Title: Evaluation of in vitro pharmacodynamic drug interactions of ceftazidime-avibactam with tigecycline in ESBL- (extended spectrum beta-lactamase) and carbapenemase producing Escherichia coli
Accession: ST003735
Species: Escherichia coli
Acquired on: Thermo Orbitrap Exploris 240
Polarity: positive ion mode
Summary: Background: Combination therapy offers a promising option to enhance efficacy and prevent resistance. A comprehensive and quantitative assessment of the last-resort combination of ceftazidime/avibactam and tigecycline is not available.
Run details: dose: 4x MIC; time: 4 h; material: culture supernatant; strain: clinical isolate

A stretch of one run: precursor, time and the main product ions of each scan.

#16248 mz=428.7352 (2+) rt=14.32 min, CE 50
{"peaks": {"94.848": 25,"101.071": 37,"119.438": 23,"129.103": 68,"174.254": 27,"228.402": 100,"228.435": 80,"331.211": 25,"364.707": 29,"446.236": 51,"631.351": 66}}

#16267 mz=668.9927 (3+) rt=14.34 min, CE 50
{"peaks": {"157.521": 12,"170.339": 14,"174.187": 13,"187.108": 33,"228.399": 23,"228.430": 38,"389.665": 13,"601.982": 20,"647.661": 100,"647.994": 53,"648.336": 28,"668.996": 26,"869.433": 14,"1407.141": 15,"1913.243": 19}}

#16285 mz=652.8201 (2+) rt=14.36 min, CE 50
{"peaks": {"171.076": 12,"228.396": 27,"228.428": 100,"652.816": 34,"1183.754": 7}}

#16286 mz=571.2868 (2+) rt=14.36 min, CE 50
{"peaks": {"127.087": 18,"129.102": 100,"130.086": 19,"145.061": 12,"171.076": 24,"173.056": 13,"187.402": 12,"194.389": 10,"205.049": 12,"228.408": 58,"228.438": 24,"241.720": 11,"301.190": 15,"520.695": 10,"577.383": 11,"726.398": 16,"750.871": 12,"769.389": 12}}

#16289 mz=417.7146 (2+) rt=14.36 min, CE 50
{"peaks": {"87.890": 8,"99.023": 7,"103.234": 8,"134.484": 7,"157.705": 8,"228.397": 26,"228.428": 100,"652.288": 8}}

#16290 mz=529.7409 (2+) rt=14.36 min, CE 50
{"peaks": {"129.102": 29,"132.714": 12,"209.541": 13,"228.411": 100,"263.472": 14,"458.871": 13,"823.868": 15,"1055.176": 15}}

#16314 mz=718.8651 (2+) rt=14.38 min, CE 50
{"peaks": {"153.129": 9,"163.304": 10,"165.346": 10,"171.077": 22,"172.070": 10,"187.108": 24,"189.957": 11,"228.403": 27,"228.432": 22,"297.105": 9,"309.397": 11,"625.299": 21,"718.865": 100}}

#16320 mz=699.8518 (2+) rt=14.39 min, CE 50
{"peaks": {"147.113": 25,"154.838": 19,"171.077": 61,"228.402": 99,"228.433": 100,"388.221": 32,"511.884": 19,"609.240": 21,"898.409": 32,"983.497": 58,"1011.499": 30}}

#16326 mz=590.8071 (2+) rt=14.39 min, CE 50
{"peaks": {"127.087": 24,"129.102": 22,"133.603": 25,"177.851": 19,"184.182": 20,"228.407": 100,"228.442": 34,"228.458": 25,"590.812": 29,"712.342": 24,"852.434": 30}}

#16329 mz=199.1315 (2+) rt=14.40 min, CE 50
{"peaks": {"56.049": 8,"70.029": 17,"84.044": 8,"84.081": 100,"86.097": 7,"110.071": 48,"116.034": 28,"156.077": 44,"228.415": 5}}

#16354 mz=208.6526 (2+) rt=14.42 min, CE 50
{"peaks": {"60.056": 12,"67.054": 6,"70.065": 100,"79.901": 5,"84.045": 10,"84.081": 90,"85.065": 6,"86.096": 12,"102.091": 6,"112.087": 21,"129.082": 5,"129.102": 7,"130.087": 13,"157.108": 13,"181.097": 6,"219.254": 5,"228.418": 80,"242.197": 11,"341.122": 7}}

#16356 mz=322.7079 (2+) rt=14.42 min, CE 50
{"peaks": {"69.981": 5,"70.065": 11,"72.081": 16,"78.831": 5,"81.836": 5,"84.081": 100,"86.097": 22,"95.047": 5,"175.118": 7,"216.784": 5,"228.423": 62,"304.824": 6,"516.309": 11}}
